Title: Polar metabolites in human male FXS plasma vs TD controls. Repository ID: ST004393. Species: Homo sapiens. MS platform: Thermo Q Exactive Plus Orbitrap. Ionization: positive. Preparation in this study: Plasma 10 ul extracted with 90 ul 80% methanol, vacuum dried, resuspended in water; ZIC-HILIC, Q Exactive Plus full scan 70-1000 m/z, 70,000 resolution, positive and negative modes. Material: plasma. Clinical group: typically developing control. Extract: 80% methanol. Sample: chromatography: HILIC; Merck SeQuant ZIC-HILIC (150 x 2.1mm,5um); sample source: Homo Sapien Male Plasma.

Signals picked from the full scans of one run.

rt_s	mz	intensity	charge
483	129.066	7.4e7	1
483	234.077	8.4e6	1
483	309.129	2.2e6	1
483	230.095	1.2e6	1
483	252.077	5.5e5	-
485	84.045	1.4e7	-
485	83.061	1.1e7	1
485	331.111	1.2e6	-
485	190.118	8.4e5	-
485	340.153	6.9e5	-
485	249.108	6.7e5	-
486	104.107	3.4e6	-
486	979.607	6.3e5	3
486	980.052	6.2e5	-
487	169.058	1.3e7	1
487	130.069	3.4e6	-
487	151.048	2.7e6	1
487	280.186	8.5e5	1
489	87.092	2.6e6	-
489	152.032	1.6e6	-
489	147.070	8.3e5	-
489	965.601	5.5e5	-
490	84.045	3.4e7	1
490	126.022	2.2e6	-
490	229.118	1.2e6	1
492	130.050	1.4e8	1
492	102.055	8.5e5	-
492	185.032	6.1e5	-
492	255.097	5.3e5	-
493	147.076	1.4e8	1
493	84.045	3.2e7	1
493	131.053	8.1e6	1
493	148.080	7.8e6	1
493	171.076	3.3e6	1
493	101.071	3.0e6	1
493	83.061	2.8e6	-
493	138.102	2.5e6	-
493	86.060	2.3e6	-
493	153.066	1.2e6	-
493	148.073	9.9e5	-
493	979.719	9.3e5	-
493	979.830	8.2e5	-
493	194.129	7.4e5	-
493	211.107	7.4e5	-
493	128.071	6.6e5	-
494	74.097	5.8e6	-
494	146.092	9.7e5	-
494	146.081	8.6e5	-
496	101.071	2.9e6	1
496	95.061	8.2e5	-
497	365.105	2.1e6	1
497	130.053	1.6e6	-
497	126.103	9.1e5	-
497	239.063	7.8e5	-
497	130.056	6.2e5	-
499	133.061	2.0e6	1
499	128.118	5.3e5	-
500	189.087	2.0e6	1
500	86.060	1.5e6	-
500	177.087	1.4e6	1
502	217.082	1.0e7	1
504	316.083	1.7e6	1
509	353.026	1.6e6	-
510	132.065	5.4e6	1
510	328.081	1.2e6	1
510	114.055	6.7e5	-
510	339.033	5.8e5	-
510	171.959	5.2e5	-
511	293.097	4.4e8	1
511	331.044	2.5e8	1
511	661.081	3.4e7	1
511	372.071	1.6e7	1
511	160.060	1.4e7	1
511	496.063	9.7e6	2
511	349.055	5.8e6	1
511	335.037	5.1e6	1
511	287.055	2.0e6	-
511	991.118	1.9e6	1
511	826.100	1.8e6	2
511	73.453	1.7e6	-
511	247.092	1.6e6	1
511	665.074	1.5e6	1
511	371.074	1.5e6	-
511	661.583	1.2e6	1
511	410.018	1.2e6	-
511	73.274	8.8e5	-
511	498.059	6.2e5	2
511	102.054	6.1e5	-
511	82.760	4.9e5	-
513	315.067	1.4e7	1
513	132.065	6.2e6	1
513	645.104	3.5e6	1
513	97.992	1.5e6	-
513	350.018	1.1e6	-
513	515.036	9.0e5	-
513	226.026	6.3e5	-
513	359.023	6.0e5	-
513	623.135	5.3e5	-
513	975.140	5.1e5	1
514	139.018	2.4e6	1
